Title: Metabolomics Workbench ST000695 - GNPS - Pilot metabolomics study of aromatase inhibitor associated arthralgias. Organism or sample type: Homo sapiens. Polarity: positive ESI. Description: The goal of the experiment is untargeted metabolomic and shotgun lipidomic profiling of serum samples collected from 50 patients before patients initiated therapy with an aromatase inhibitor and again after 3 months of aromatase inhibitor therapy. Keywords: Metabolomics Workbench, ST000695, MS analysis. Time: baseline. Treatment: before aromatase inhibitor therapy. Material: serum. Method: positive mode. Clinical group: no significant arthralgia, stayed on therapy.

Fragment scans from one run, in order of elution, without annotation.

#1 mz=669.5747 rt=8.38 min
| m/z | rel. int. |
|---|---|
| 59.0623 | 999 |
| 651.6459 | 322 |
| 652.3306 | 258 |

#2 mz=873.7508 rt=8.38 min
| m/z | rel. int. |
|---|---|
| 184.0733 | 171 |
| 815.6990 | 999 |
| 873.7537 | 109 |

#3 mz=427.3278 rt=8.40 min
| m/z | rel. int. |
|---|---|
| 86.0974 | 10 |
| 118.9212 | 16 |
| 136.9328 | 18 |
| 162.9476 | 75 |
| 180.9562 | 30 |
| 195.0333 | 10 |
| 222.0203 | 23 |
| 232.9921 | 103 |
| 264.2693 | 73 |
| 264.2803 | 12 |
| 295.2062 | 15 |
| 324.3253 | 22 |
| 410.2787 | 12 |
| 410.2897 | 39 |
| 412.3105 | 26 |
| 418.3219 | 221 |
| 418.8233 | 24 |
| 427.3281 | 999 |

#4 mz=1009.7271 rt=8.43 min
| m/z | rel. int. |
|---|---|
| 184.0727 | 124 |
| 815.7001 | 999 |
| 1009.7253 | 215 |

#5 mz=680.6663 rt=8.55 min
| m/z | rel. int. |
|---|---|
| 59.0631 | 163 |
| 264.2699 | 8 |
| 381.3016 | 10 |
| 383.3165 | 20 |
| 407.3155 | 19 |
| 409.3296 | 9 |
| 439.2010 | 5 |
| 495.2662 | 26 |
| 547.4767 | 6 |
| 551.3281 | 25 |
| 575.5053 | 27 |
| 586.5938 | 5 |
| 604.6025 | 46 |
| 607.3901 | 35 |
| 622.6138 | 11 |
| 662.6462 | 9 |
| 663.4532 | 102 |
| 680.6660 | 999 |

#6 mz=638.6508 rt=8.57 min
| m/z | rel. int. |
|---|---|
| 59.0636 | 216 |
| 135.1173 | 29 |
| 253.0909 | 69 |
| 279.1161 | 62 |
| 311.2907 | 49 |
| 335.1744 | 23 |
| 339.2898 | 351 |
| 453.1339 | 53 |
| 509.1700 | 42 |
| 509.1913 | 28 |
| 565.2569 | 223 |
| 593.5928 | 60 |
| 603.5372 | 662 |
| 618.9183 | 31 |
| 620.6264 | 116 |
| 621.3098 | 328 |
| 621.5809 | 46 |
| 638.6522 | 999 |

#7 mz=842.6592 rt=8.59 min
| m/z | rel. int. |
|---|---|
| 116.9673 | 39 |
| 184.0747 | 365 |
| 185.0751 | 42 |
| 195.0359 | 999 |
| 630.6274 | 59 |
| 782.5748 | 31 |
| 784.5941 | 180 |
| 824.7050 | 69 |
| 840.0015 | 38 |

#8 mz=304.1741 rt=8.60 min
| m/z | rel. int. |
|---|---|
| 69.0361 | 185 |
| 91.0593 | 61 |
| 98.9781 | 136 |
| 104.9873 | 33 |
| 111.1204 | 68 |
| 113.0619 | 999 |
| 133.0997 | 56 |
| 199.1693 | 45 |
| 287.1467 | 450 |
| 287.1729 | 82 |
| 287.2272 | 218 |

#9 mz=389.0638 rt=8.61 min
| m/z | rel. int. |
|---|---|
| 116.9682 | 266 |
| 134.9780 | 31 |
| 195.0360 | 999 |
| 371.0558 | 189 |
| 389.0662 | 71 |

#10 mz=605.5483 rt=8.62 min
| m/z | rel. int. |
|---|---|
| 81.0683 | 10 |
| 215.1346 | 17 |
| 217.0170 | 67 |
| 223.0477 | 19 |
| 236.2393 | 44 |
| 237.2425 | 44 |
| 250.2579 | 16 |
| 252.2597 | 21 |
| 264.2645 | 18 |
| 264.2765 | 11 |
| 265.2430 | 14 |
| 265.2701 | 45 |
| 279.1166 | 40 |
| 282.2803 | 13 |
| 411.0419 | 96 |
| 545.3358 | 12 |
| 587.5931 | 52 |
| 605.5484 | 999 |

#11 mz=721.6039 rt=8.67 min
| m/z | rel. int. |
|---|---|
| 59.0630 | 685 |
| 184.0729 | 66 |
| 326.2468 | 30 |
| 451.2072 | 59 |
| 549.3952 | 39 |
| 580.5217 | 121 |
| 580.5403 | 495 |
| 604.5883 | 27 |
| 604.6082 | 80 |
| 622.6085 | 139 |
| 645.6296 | 90 |
| 661.5289 | 129 |
| 703.4585 | 44 |
| 721.6134 | 999 |

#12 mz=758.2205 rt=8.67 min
| m/z | rel. int. |
|---|---|
| 147.0668 | 17 |
| 184.0730 | 256 |
| 207.0325 | 16 |
| 221.0833 | 24 |
| 225.0444 | 10 |
| 281.0528 | 163 |
| 299.0586 | 21 |
| 326.9621 | 18 |
| 341.0177 | 77 |
| 355.0698 | 43 |
| 359.0285 | 9 |
| 369.1270 | 12 |
| 415.0382 | 45 |
| 429.0875 | 85 |
| 503.1074 | 126 |
| 758.2200 | 999 |

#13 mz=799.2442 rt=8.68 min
| m/z | rel. int. |
|---|---|
| 59.0627 | 48 |
| 184.0739 | 95 |
| 217.0178 | 561 |
| 393.0373 | 59 |
| 411.0461 | 999 |
| 587.0628 | 96 |
| 605.0753 | 324 |

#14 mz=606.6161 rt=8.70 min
| m/z | rel. int. |
|---|---|
| 266.2828 | 240 |
| 284.3008 | 46 |
| 340.3570 | 64 |
| 578.6590 | 19 |
| 588.6074 | 268 |
| 589.4203 | 21 |
| 606.6182 | 999 |

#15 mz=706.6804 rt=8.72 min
| m/z | rel. int. |
|---|---|
| 59.0619 | 80 |
| 311.2619 | 30 |
| 333.2807 | 150 |
| 339.2904 | 109 |
| 359.3055 | 26 |
| 361.3059 | 42 |
| 385.3450 | 66 |
| 407.3167 | 58 |
| 409.3391 | 66 |
| 411.3418 | 29 |
| 461.3656 | 26 |
| 547.4697 | 79 |
| 573.4814 | 53 |
| 630.6077 | 55 |
| 671.5637 | 219 |
| 689.5682 | 87 |
| 689.5859 | 30 |
| 706.6815 | 999 |

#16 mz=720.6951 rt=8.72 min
| m/z | rel. int. |
|---|---|
| 59.0645 | 83 |
| 113.0960 | 5 |
| 184.0755 | 32 |
| 253.2538 | 20 |
| 317.1885 | 9 |
| 579.5443 | 173 |
| 644.6149 | 55 |
| 644.6390 | 19 |
| 702.6921 | 20 |
| 703.4761 | 26 |
| 703.6259 | 13 |
| 720.6957 | 999 |

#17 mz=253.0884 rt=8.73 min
| m/z | rel. int. |
|---|---|
| 59.0631 | 456 |
| 116.9680 | 738 |
| 134.9785 | 61 |
| 195.0370 | 999 |

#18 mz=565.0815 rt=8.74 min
| m/z | rel. int. |
|---|---|
| 116.9701 | 31 |
| 195.0350 | 229 |
| 311.0015 | 61 |
| 329.0074 | 149 |
| 353.0476 | 36 |
| 371.0546 | 999 |
| 565.0746 | 70 |

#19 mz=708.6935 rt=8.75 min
| m/z | rel. int. |
|---|---|
| 59.0629 | 90 |
| 265.2823 | 12 |
| 341.2870 | 13 |
| 362.3109 | 14 |
| 387.3833 | 26 |
| 495.2697 | 30 |
| 551.3210 | 17 |
| 601.5191 | 26 |
| 607.3909 | 112 |
| 645.6330 | 57 |
| 650.6367 | 41 |
| 663.4519 | 123 |
| 667.2399 | 84 |
| 667.3333 | 184 |
| 673.5598 | 23 |
| 691.4805 | 55 |
| 691.5839 | 38 |
| 708.6950 | 999 |

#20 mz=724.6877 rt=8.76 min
| m/z | rel. int. |
|---|---|
| 59.0631 | 120 |
| 264.2741 | 88 |
| 265.2734 | 48 |
| 369.3503 | 330 |
| 370.3541 | 106 |
| 371.3510 | 46 |
| 607.6117 | 62 |
| 618.6143 | 138 |
| 619.6219 | 283 |
| 619.6462 | 55 |
| 625.6294 | 97 |
| 637.6325 | 41 |
| 689.4162 | 58 |
| 706.6652 | 69 |
| 707.4910 | 56 |
| 707.5670 | 50 |
| 707.6091 | 56 |
| 724.6915 | 999 |

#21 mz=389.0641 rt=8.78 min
| m/z | rel. int. |
|---|---|
| 116.9679 | 268 |
| 134.9780 | 35 |
| 195.0359 | 999 |
| 371.0546 | 206 |
| 389.0652 | 70 |

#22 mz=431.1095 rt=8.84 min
| m/z | rel. int. |
|---|---|
| 116.9689 | 156 |
| 195.0361 | 644 |
| 237.0830 | 999 |
| 431.1129 | 99 |

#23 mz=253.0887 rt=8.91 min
| m/z | rel. int. |
|---|---|
| 59.0630 | 424 |
| 116.9685 | 704 |
| 134.9783 | 47 |
| 152.9894 | 31 |
| 195.0359 | 999 |
| 253.0888 | 140 |

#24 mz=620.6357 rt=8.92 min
| m/z | rel. int. |
|---|---|
| 233.2359 | 10 |
| 254.2853 | 16 |
| 266.2857 | 179 |
| 284.2964 | 47 |
| 354.3687 | 96 |
| 523.4203 | 11 |
| 525.2147 | 19 |
| 525.2365 | 11 |
| 537.2429 | 26 |
| 585.3780 | 12 |
| 602.5757 | 12 |
| 602.6260 | 310 |
| 603.5652 | 20 |
| 603.5947 | 12 |
| 620.6342 | 999 |

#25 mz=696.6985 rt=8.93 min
| m/z | rel. int. |
|---|---|
| 59.0630 | 88 |
| 252.2654 | 44 |
| 264.2672 | 355 |
| 265.2720 | 176 |
| 282.2753 | 38 |
| 369.3549 | 149 |
| 581.5386 | 225 |
| 615.6259 | 101 |
| 632.6288 | 93 |
| 633.6378 | 995 |
| 651.6481 | 435 |
| 679.5594 | 33 |
| 696.6957 | 999 |

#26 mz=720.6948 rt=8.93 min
| m/z | rel. int. |
|---|---|
| 59.0688 | 49 |
| 179.1822 | 56 |
| 184.0684 | 107 |
| 347.2946 | 118 |
| 369.3341 | 41 |
| 369.3549 | 210 |
| 421.3173 | 43 |
| 435.3489 | 88 |
| 503.4137 | 47 |
| 519.4451 | 96 |
| 561.4847 | 137 |
| 575.4886 | 101 |
| 579.5351 | 999 |
| 685.5707 | 387 |
| 703.4842 | 84 |
| 720.6923 | 914 |

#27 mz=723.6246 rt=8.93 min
| m/z | rel. int. |
|---|---|
| 59.0622 | 163 |
| 74.0973 | 20 |
| 264.2619 | 26 |
| 579.3564 | 18 |
| 663.5264 | 13 |
| 682.3534 | 19 |
| 706.5046 | 355 |
| 706.6171 | 20 |
| 723.6219 | 999 |

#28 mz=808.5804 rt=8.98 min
| m/z | rel. int. |
|---|---|
| 184.0727 | 98 |
| 432.3473 | 52 |
| 509.4171 | 31 |
| 535.4371 | 34 |
| 549.4794 | 38 |
| 625.5063 | 44 |
| 748.6115 | 578 |
| 749.5132 | 47 |
| 791.6667 | 21 |
| 808.5823 | 999 |

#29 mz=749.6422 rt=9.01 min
| m/z | rel. int. |
|---|---|
| 59.0626 | 67 |
| 264.2688 | 243 |
| 282.2794 | 36 |
| 432.3515 | 31 |
| 433.3564 | 46 |
| 614.6269 | 89 |
| 632.6340 | 999 |
| 650.6454 | 317 |
| 749.6337 | 883 |

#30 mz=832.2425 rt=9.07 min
| m/z | rel. int. |
|---|---|
| 184.0732 | 25 |
| 221.0839 | 35 |
| 266.9990 | 13 |
| 281.0516 | 71 |
| 295.1031 | 9 |
| 299.0655 | 8 |
| 341.0178 | 27 |
| 355.0697 | 233 |
| 400.9866 | 8 |
| 415.0382 | 29 |
| 429.0895 | 41 |
| 503.1086 | 42 |
| 577.1264 | 22 |
| 647.4645 | 9 |
| 649.5161 | 12 |
| 773.5111 | 11 |
| 815.2134 | 12 |
| 832.2411 | 999 |

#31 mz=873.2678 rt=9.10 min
| m/z | rel. int. |
|---|---|
| 59.0630 | 38 |
| 184.0731 | 243 |
| 195.0349 | 173 |
| 237.0854 | 30 |
| 813.6238 | 37 |
| 815.6406 | 84 |
| 815.7010 | 270 |
| 873.2603 | 999 |

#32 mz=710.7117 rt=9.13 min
| m/z | rel. int. |
|---|---|
| 59.0630 | 119 |
| 264.2670 | 11 |
| 265.2708 | 10 |
| 278.2845 | 18 |
| 279.2878 | 12 |
| 439.3755 | 11 |
| 493.4245 | 16 |
| 551.4928 | 11 |
| 629.6384 | 12 |
| 634.6446 | 17 |
| 646.6470 | 9 |
| 647.6533 | 143 |
| 652.6641 | 22 |
| 665.6677 | 51 |
| 675.4478 | 13 |
| 675.6060 | 14 |
| 692.6567 | 8 |
| 710.7128 | 999 |

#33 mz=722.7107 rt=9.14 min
| m/z | rel. int. |
|---|---|
| 59.0630 | 103 |
| 264.2670 | 6 |
| 369.3501 | 17 |
| 423.3459 | 11 |
| 425.3640 | 19 |
| 449.3637 | 18 |
| 479.4103 | 6 |
| 561.4957 | 7 |
| 575.5029 | 19 |
| 589.5259 | 5 |
| 607.5698 | 5 |
| 646.6527 | 35 |
| 664.6655 | 12 |
| 686.6807 | 7 |
| 687.4734 | 7 |
| 704.6900 | 28 |
| 705.4957 | 25 |
| 722.7126 | 999 |

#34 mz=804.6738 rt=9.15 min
| m/z | rel. int. |
|---|---|
| 184.0729 | 102 |
| 313.2746 | 14 |
| 493.4253 | 104 |
| 495.4394 | 110 |
| 521.4547 | 62 |
| 545.4499 | 25 |
| 547.4704 | 15 |
| 549.4851 | 25 |
| 573.4890 | 119 |
| 575.5027 | 150 |
| 577.5191 | 31 |
| 601.5164 | 63 |
| 621.4845 | 71 |
| 745.4731 | 86 |
| 746.5948 | 13 |
| 786.7310 | 19 |
| 787.6415 | 70 |
| 804.6761 | 999 |

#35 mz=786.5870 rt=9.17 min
| m/z | rel. int. |
|---|---|
| 165.0905 | 19 |
| 184.0729 | 117 |
| 358.2164 | 259 |
| 489.3936 | 8 |
| 786.5940 | 999 |

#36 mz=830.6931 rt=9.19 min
| m/z | rel. int. |
|---|---|
| 184.0735 | 89 |
| 519.4402 | 143 |
| 521.4564 | 159 |
| 533.4139 | 8 |
| 543.4319 | 9 |
| 545.4575 | 12 |
| 547.4705 | 65 |
| 559.4337 | 8 |
| 571.4741 | 29 |
| 573.4859 | 22 |
| 575.5009 | 14 |
| 599.5050 | 75 |
| 601.5185 | 49 |
| 771.4904 | 10 |
| 772.5866 | 10 |
| 795.6464 | 16 |
| 813.6569 | 83 |
| 830.6952 | 999 |

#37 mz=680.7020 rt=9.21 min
| m/z | rel. int. |
|---|---|
| 59.0633 | 55 |
| 367.3388 | 126 |
| 369.3534 | 94 |
| 439.1994 | 36 |
| 495.2640 | 218 |
| 551.3303 | 218 |
| 607.3915 | 332 |
| 662.6710 | 61 |
| 663.4551 | 999 |
| 680.7014 | 470 |

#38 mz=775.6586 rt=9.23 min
| m/z | rel. int. |
|---|---|
| 59.0629 | 733 |
| 184.0713 | 999 |
| 184.0932 | 143 |
| 195.0397 | 113 |
| 369.3414 | 121 |
| 470.6516 | 137 |
| 478.3851 | 184 |
| 503.3994 | 142 |
| 572.4769 | 201 |
| 574.5014 | 202 |
| 600.5025 | 653 |
| 715.4669 | 741 |
| 715.5009 | 225 |
| 716.0381 | 225 |
| 757.5437 | 174 |
| 757.7310 | 521 |
| 758.6143 | 232 |
| 758.6578 | 406 |

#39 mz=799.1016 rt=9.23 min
| m/z | rel. int. |
|---|---|
| 217.0183 | 558 |
| 262.2546 | 57 |
| 411.0470 | 999 |
| 500.4867 | 59 |
| 587.0652 | 49 |
| 605.0733 | 301 |
| 780.7227 | 308 |
| 799.0998 | 173 |

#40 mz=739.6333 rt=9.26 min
| m/z | rel. int. |
|---|---|
| 59.0624 | 541 |
| 59.0700 | 378 |
| 80.0454 | 86 |
| 80.9438 | 57 |
| 351.2008 | 120 |
| 439.3571 | 602 |
| 441.3824 | 67 |
| 468.4042 | 69 |
| 494.4102 | 425 |
| 522.4485 | 365 |
| 680.6124 | 250 |
| 680.6378 | 333 |
| 681.6015 | 166 |
| 681.6415 | 999 |
| 722.6516 | 171 |

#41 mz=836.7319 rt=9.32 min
| m/z | rel. int. |
|---|---|
| 515.4009 | 25 |
| 517.4213 | 16 |
| 523.4744 | 32 |
| 537.4518 | 284 |
| 549.4881 | 227 |
| 551.5082 | 38 |
| 563.4681 | 300 |
| 565.4839 | 107 |
| 577.5184 | 169 |
| 591.5015 | 117 |
| 597.4795 | 24 |
| 623.5131 | 26 |
| 776.5784 | 52 |
| 818.7385 | 16 |
| 819.6404 | 31 |
| 819.7059 | 52 |
| 819.7395 | 17 |
| 836.7286 | 999 |

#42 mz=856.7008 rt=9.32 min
| m/z | rel. int. |
|---|---|
| 184.0726 | 52 |
| 195.0356 | 18 |
| 535.4374 | 26 |
| 545.4536 | 130 |
| 547.4721 | 115 |
| 549.4864 | 25 |
| 573.4884 | 52 |
| 575.4995 | 20 |
| 597.4824 | 47 |
| 599.4984 | 25 |
| 625.5162 | 108 |
| 761.4967 | 25 |
| 773.5316 | 20 |
| 791.5475 | 28 |
| 796.5591 | 48 |
| 821.6710 | 17 |
| 839.6755 | 79 |
| 856.7061 | 999 |

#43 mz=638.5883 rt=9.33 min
| m/z | rel. int. |
|---|---|
| 268.2996 | 388 |
| 269.3066 | 348 |
| 270.3099 | 143 |
| 287.3182 | 155 |
| 339.2857 | 149 |
| 369.3982 | 138 |
| 370.3621 | 76 |
| 509.1825 | 154 |
| 565.2398 | 93 |
| 603.5327 | 429 |
| 603.6078 | 64 |
| 618.6607 | 90 |
| 620.6639 | 999 |
| 621.2701 | 98 |
| 621.3067 | 471 |
| 621.3387 | 98 |
| 621.5801 | 165 |
| 621.6604 | 65 |

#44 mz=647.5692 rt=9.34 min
| m/z | rel. int. |
|---|---|
| 147.1198 | 54 |
| 161.1326 | 16 |
| 165.1688 | 20 |
| 195.0267 | 22 |
| 279.2176 | 36 |
| 279.2335 | 61 |
| 359.2889 | 61 |
| 367.3211 | 47 |
| 367.3360 | 52 |
| 369.3502 | 208 |
| 385.3322 | 18 |
| 395.3604 | 25 |
| 425.3530 | 19 |
| 441.2874 | 19 |
| 509.4460 | 14 |
| 629.6527 | 70 |
| 641.6439 | 47 |
| 647.5743 | 999 |

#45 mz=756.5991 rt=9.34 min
| m/z | rel. int. |
|---|---|
| 184.0747 | 78 |
| 337.2412 | 179 |
| 355.2369 | 13 |
| 355.2533 | 49 |
| 397.2950 | 32 |
| 416.3005 | 14 |
| 696.5875 | 380 |
| 721.5831 | 14 |
| 756.6013 | 999 |

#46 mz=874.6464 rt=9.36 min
| m/z | rel. int. |
|---|---|
| 217.0179 | 441 |
| 575.5021 | 33 |
| 680.6187 | 999 |
| 874.6490 | 886 |

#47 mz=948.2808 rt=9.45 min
| m/z | rel. int. |
|---|---|
| 59.0640 | 90 |
| 253.0865 | 35 |
| 931.7748 | 90 |
| 948.2820 | 999 |

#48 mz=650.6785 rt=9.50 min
| m/z | rel. int. |
|---|---|
| 264.2634 | 23 |
| 268.2991 | 35 |
| 282.2758 | 27 |
| 282.3163 | 217 |
| 296.3300 | 41 |
| 300.3259 | 59 |
| 368.3893 | 92 |
| 382.4085 | 22 |
| 615.6122 | 14 |
| 632.6654 | 335 |
| 633.5881 | 11 |
| 633.6263 | 57 |
| 648.6018 | 18 |
| 650.6771 | 999 |

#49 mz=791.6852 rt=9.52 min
| m/z | rel. int. |
|---|---|
| 59.0641 | 47 |
| 184.0743 | 43 |
| 492.4249 | 17 |
| 517.4376 | 19 |
| 547.4738 | 29 |
| 549.4868 | 16 |
| 550.4863 | 16 |
| 573.4651 | 12 |
| 575.4964 | 20 |
| 576.5067 | 28 |
| 578.5119 | 24 |
| 603.5345 | 14 |
| 604.5254 | 12 |
| 733.5402 | 27 |
| 757.5552 | 45 |
| 773.5381 | 28 |
| 774.6545 | 35 |
| 791.6898 | 999 |

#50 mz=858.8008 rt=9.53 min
| m/z | rel. int. |
|---|---|
| 184.0738 | 34 |
| 313.2724 | 64 |
| 545.4559 | 35 |
| 547.4719 | 999 |
| 549.4882 | 979 |
| 561.4465 | 32 |
| 573.4882 | 96 |
| 575.5023 | 579 |
| 585.4479 | 58 |
| 587.4661 | 49 |
| 599.5052 | 115 |
| 601.5200 | 47 |
| 613.4825 | 43 |
| 627.5414 | 33 |
| 823.6757 | 91 |
| 841.6925 | 434 |

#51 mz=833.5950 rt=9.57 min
| m/z | rel. int. |
|---|---|
| 184.0744 | 37 |
| 195.0359 | 241 |
| 519.4456 | 25 |
| 521.4609 | 31 |
| 522.4696 | 49 |
| 523.4814 | 24 |
| 524.4710 | 24 |
| 547.4770 | 23 |
| 549.4886 | 29 |
| 550.4918 | 36 |
| 602.5223 | 45 |
| 603.5305 | 33 |
| 604.5345 | 72 |
| 650.5031 | 27 |
| 774.5045 | 21 |
| 774.5683 | 22 |
| 816.6732 | 29 |
| 833.5893 | 999 |

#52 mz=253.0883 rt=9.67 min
| m/z | rel. int. |
|---|---|
| 59.0635 | 360 |
| 116.9681 | 563 |
| 134.9796 | 47 |
| 195.0363 | 999 |
| 253.0905 | 108 |

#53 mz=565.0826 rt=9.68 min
| m/z | rel. int. |
|---|---|
| 116.9675 | 37 |
| 195.0345 | 242 |
| 268.9478 | 30 |
| 310.9964 | 54 |
| 329.0060 | 186 |
| 371.0523 | 999 |
| 565.0815 | 77 |

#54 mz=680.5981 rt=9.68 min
| m/z | rel. int. |
|---|---|
| 277.2183 | 36 |
| 367.3339 | 49 |
| 369.3507 | 445 |
| 439.1989 | 68 |
| 495.2668 | 192 |
| 551.3311 | 196 |
| 607.3929 | 273 |
| 662.6909 | 37 |
| 663.4512 | 999 |
| 680.6022 | 197 |

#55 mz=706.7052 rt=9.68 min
| m/z | rel. int. |
|---|---|
| 184.0719 | 60 |
| 184.0847 | 41 |
| 195.0409 | 51 |
| 264.2610 | 59 |
| 264.2793 | 44 |
| 278.2838 | 75 |
| 292.2987 | 310 |
| 310.3146 | 32 |
| 320.3318 | 211 |
| 367.3311 | 58 |
| 369.3540 | 311 |
| 369.3810 | 35 |
| 385.3479 | 36 |
| 670.6866 | 141 |
| 671.4385 | 63 |
| 688.6919 | 999 |
| 689.5533 | 214 |
| 706.7154 | 220 |

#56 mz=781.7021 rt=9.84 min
| m/z | rel. int. |
|---|---|
| 59.0625 | 103 |
| 184.0711 | 18 |
| 467.4044 | 46 |
| 493.4245 | 61 |
| 495.4430 | 57 |
| 508.4272 | 20 |
| 521.4541 | 66 |
| 523.4532 | 13 |
| 523.4749 | 22 |
| 536.4741 | 13 |
| 549.4854 | 88 |
| 577.5255 | 46 |
| 579.5195 | 12 |
| 580.5389 | 12 |
| 722.4824 | 24 |
| 746.6329 | 22 |
| 779.2124 | 17 |
| 781.6998 | 999 |

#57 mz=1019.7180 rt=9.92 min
| m/z | rel. int. |
|---|---|
| 116.9688 | 49 |
| 195.0360 | 999 |
| 792.6877 | 69 |
| 823.6855 | 32 |
| 825.6769 | 584 |
| 825.7150 | 193 |
| 1002.7983 | 48 |
| 1019.7194 | 958 |

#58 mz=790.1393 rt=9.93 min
| m/z | rel. int. |
|---|---|
| 184.0710 | 609 |
| 185.0754 | 36 |
| 252.2688 | 104 |
| 481.4211 | 115 |
| 490.4946 | 270 |
| 490.5155 | 353 |
| 492.5132 | 462 |
| 495.4348 | 58 |
| 518.5334 | 299 |
| 523.4678 | 60 |
| 547.4570 | 61 |
| 551.5040 | 463 |
| 606.5046 | 32 |
| 772.7546 | 999 |
| 773.7592 | 146 |

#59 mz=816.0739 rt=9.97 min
| m/z | rel. int. |
|---|---|
| 184.0743 | 999 |
| 185.0770 | 37 |
| 205.1552 | 41 |
| 313.2777 | 49 |
| 516.5177 | 221 |
| 518.5328 | 66 |
| 521.4594 | 57 |
| 543.4431 | 98 |
| 545.4564 | 43 |
| 549.4869 | 149 |
| 573.4789 | 51 |
| 575.4980 | 90 |
| 577.5247 | 260 |
| 758.5606 | 91 |
| 797.6913 | 88 |
| 798.0615 | 39 |
| 798.7835 | 46 |
| 799.6536 | 56 |

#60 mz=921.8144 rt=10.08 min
| m/z | rel. int. |
|---|---|
| 337.2745 | 101 |
| 573.4856 | 147 |
| 574.4866 | 251 |
| 575.5012 | 129 |
| 576.5032 | 232 |
| 599.5018 | 531 |
| 600.5059 | 999 |
| 601.5177 | 255 |
| 602.5208 | 471 |
| 621.4858 | 129 |
| 622.4883 | 266 |
| 623.5007 | 270 |
| 624.5049 | 535 |
| 625.5167 | 141 |
| 626.5198 | 306 |
| 648.5051 | 108 |
| 650.5212 | 124 |
| 904.7442 | 769 |

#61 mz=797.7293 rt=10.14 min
| m/z | rel. int. |
|---|---|
| 495.4405 | 20 |
| 496.4437 | 76 |
| 497.4453 | 116 |
| 498.4499 | 76 |
| 521.4557 | 26 |
| 522.4587 | 117 |
| 523.4621 | 227 |
| 524.4673 | 202 |
| 525.4782 | 72 |
| 526.4818 | 60 |
| 550.4915 | 60 |
| 551.4916 | 139 |
| 552.4964 | 118 |
| 553.5073 | 18 |
| 578.5206 | 37 |
| 579.5257 | 89 |
| 580.5272 | 92 |
| 797.7317 | 999 |

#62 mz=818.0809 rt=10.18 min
| m/z | rel. int. |
|---|---|
| 184.0745 | 399 |
| 185.0786 | 97 |
| 252.2677 | 286 |
| 518.5301 | 999 |
| 520.5342 | 370 |
| 521.4501 | 343 |
| 545.4427 | 111 |
| 545.4615 | 231 |
| 547.4741 | 92 |
| 549.4968 | 120 |
| 551.4994 | 399 |
| 577.5366 | 427 |
| 759.5592 | 163 |
| 782.7064 | 321 |
| 782.7288 | 133 |
| 800.7789 | 386 |
| 800.7964 | 129 |
| 800.8315 | 156 |

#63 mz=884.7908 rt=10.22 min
| m/z | rel. int. |
|---|---|
| 261.2219 | 42 |
| 561.4874 | 108 |
| 563.5030 | 123 |
| 573.4899 | 37 |
| 575.5026 | 80 |
| 580.8286 | 40 |
| 585.4877 | 311 |
| 587.5034 | 999 |
| 589.5195 | 572 |
| 597.4880 | 226 |
| 599.5034 | 621 |
| 601.5179 | 112 |
| 611.5016 | 64 |
| 613.5186 | 61 |
| 625.5188 | 105 |
| 849.7317 | 68 |
| 866.8324 | 200 |
| 867.7408 | 609 |

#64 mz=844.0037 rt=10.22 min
| m/z | rel. int. |
|---|---|
| 184.0716 | 236 |
| 233.1929 | 177 |
| 269.2256 | 190 |
| 313.2740 | 205 |
| 509.4530 | 697 |
| 523.4418 | 177 |
| 523.4677 | 265 |
| 524.4626 | 177 |
| 545.4641 | 451 |
| 546.4633 | 631 |
| 547.4634 | 271 |
| 549.4747 | 271 |
| 571.4597 | 646 |
| 577.4883 | 185 |
| 577.5131 | 742 |
| 785.6086 | 433 |
| 826.8030 | 999 |
| 827.6931 | 444 |

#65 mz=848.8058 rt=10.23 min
| m/z | rel. int. |
|---|---|
| 547.4712 | 137 |
| 548.4746 | 436 |
| 549.4816 | 697 |
| 550.4899 | 927 |
| 551.4933 | 927 |
| 573.4872 | 217 |
| 574.4906 | 764 |
| 575.4954 | 999 |
| 576.5059 | 700 |
| 577.5090 | 818 |
| 578.5203 | 46 |
| 579.5238 | 54 |
| 601.5176 | 73 |
| 602.5218 | 316 |
| 603.5253 | 440 |
| 813.7205 | 55 |
| 831.7327 | 303 |
| 846.0281 | 51 |

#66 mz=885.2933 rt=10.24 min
| m/z | rel. int. |
|---|---|
| 563.5051 | 161 |
| 573.4835 | 364 |
| 575.4993 | 497 |
| 577.5139 | 186 |
| 580.8265 | 495 |
| 581.8354 | 240 |
| 585.4953 | 123 |
| 587.5002 | 240 |
| 588.5065 | 118 |
| 589.5166 | 211 |
| 599.4988 | 577 |
| 601.5145 | 389 |
| 612.8832 | 262 |
| 613.8895 | 122 |
| 855.7381 | 204 |
| 866.8288 | 261 |
| 868.7493 | 136 |
| 885.2892 | 999 |

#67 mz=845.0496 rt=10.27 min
| m/z | rel. int. |
|---|---|
| 107.0508 | 76 |
| 233.1908 | 475 |
| 523.4714 | 271 |
| 544.5503 | 89 |
| 545.4545 | 287 |
| 545.5244 | 84 |
| 547.4691 | 465 |
| 549.4860 | 292 |
| 551.5027 | 89 |
| 571.4725 | 611 |
| 573.4879 | 393 |
| 575.4993 | 222 |
| 577.5196 | 999 |
| 599.5049 | 227 |
| 603.5411 | 81 |
| 605.5610 | 85 |
| 786.6010 | 115 |
| 827.7198 | 352 |

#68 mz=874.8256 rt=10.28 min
| m/z | rel. int. |
|---|---|
| 261.2218 | 31 |
| 263.2370 | 41 |
| 264.2408 | 40 |
| 573.4874 | 119 |
| 574.4919 | 391 |
| 575.4988 | 711 |
| 576.5056 | 971 |
| 577.5088 | 999 |
| 578.5222 | 258 |
| 579.5258 | 259 |
| 599.5037 | 253 |
| 600.5067 | 791 |
| 601.5099 | 892 |
| 602.5225 | 250 |
| 603.5255 | 305 |
| 839.7394 | 106 |
| 857.7495 | 825 |
| 871.9600 | 63 |

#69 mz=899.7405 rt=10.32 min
| m/z | rel. int. |
|---|---|
| 263.2367 | 48 |
| 339.2898 | 51 |
| 575.5038 | 174 |
| 576.5068 | 286 |
| 578.5215 | 53 |
| 598.4907 | 40 |
| 599.5032 | 660 |
| 600.5059 | 939 |
| 601.5181 | 743 |
| 602.5206 | 999 |
| 603.5359 | 226 |
| 604.5381 | 429 |
| 625.5191 | 148 |
| 626.5229 | 338 |
| 628.5375 | 79 |
| 864.7532 | 143 |
| 882.7617 | 954 |
| 896.8968 | 67 |

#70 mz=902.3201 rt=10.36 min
| m/z | rel. int. |
|---|---|
| 578.5187 | 54 |
| 579.5218 | 51 |
| 580.5283 | 44 |
| 596.8573 | 48 |
| 597.8621 | 691 |
| 598.8636 | 52 |
| 600.5132 | 39 |
| 601.5135 | 96 |
| 602.5185 | 113 |
| 603.5259 | 106 |
| 604.5254 | 81 |
| 605.5331 | 43 |
| 613.8910 | 276 |
| 627.5264 | 33 |
| 628.5270 | 46 |
| 884.7675 | 67 |
| 885.7651 | 40 |
| 902.3202 | 999 |

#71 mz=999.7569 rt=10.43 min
| m/z | rel. int. |
|---|---|
| 116.9676 | 49 |
| 143.1174 | 32 |
| 195.0366 | 961 |
| 575.5013 | 44 |
| 576.4957 | 40 |
| 577.5314 | 50 |
| 601.5235 | 29 |
| 652.5426 | 53 |
| 654.5364 | 34 |
| 657.4807 | 31 |
| 879.7273 | 60 |
| 939.7394 | 153 |
| 939.7706 | 40 |
| 982.6932 | 163 |
| 982.7369 | 33 |
| 999.7598 | 999 |

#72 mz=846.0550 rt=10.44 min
| m/z | rel. int. |
|---|---|
| 546.5553 | 693 |
| 547.4779 | 470 |
| 548.5831 | 157 |
| 549.4545 | 78 |
| 549.5090 | 157 |
| 563.5155 | 159 |
| 573.4778 | 321 |
| 573.4987 | 562 |
| 575.4769 | 80 |
| 575.5040 | 241 |
| 828.8170 | 999 |

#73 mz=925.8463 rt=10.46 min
| m/z | rel. int. |
|---|---|
| 203.1787 | 58 |
| 269.2256 | 53 |
| 287.2359 | 90 |
| 339.2887 | 80 |
| 577.5175 | 185 |
| 578.5217 | 301 |
| 602.5181 | 77 |
| 603.5332 | 544 |
| 604.5374 | 999 |
| 623.5015 | 68 |
| 624.5049 | 159 |
| 625.5173 | 228 |
| 626.5208 | 487 |
| 627.5331 | 89 |
| 628.5375 | 188 |
| 651.5321 | 85 |
| 652.5370 | 209 |
| 908.7776 | 534 |

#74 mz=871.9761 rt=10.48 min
| m/z | rel. int. |
|---|---|
| 184.0666 | 190 |
| 313.2820 | 223 |
| 537.4830 | 378 |
| 550.4963 | 296 |
| 551.5084 | 230 |
| 572.5759 | 999 |
| 575.4779 | 101 |
| 575.5067 | 428 |
| 577.5162 | 135 |
| 598.4855 | 103 |
| 599.5020 | 326 |
| 600.6077 | 292 |
| 601.5371 | 103 |
| 837.5275 | 122 |
| 854.7442 | 164 |
| 854.7781 | 123 |
| 854.8069 | 123 |
| 854.8384 | 205 |
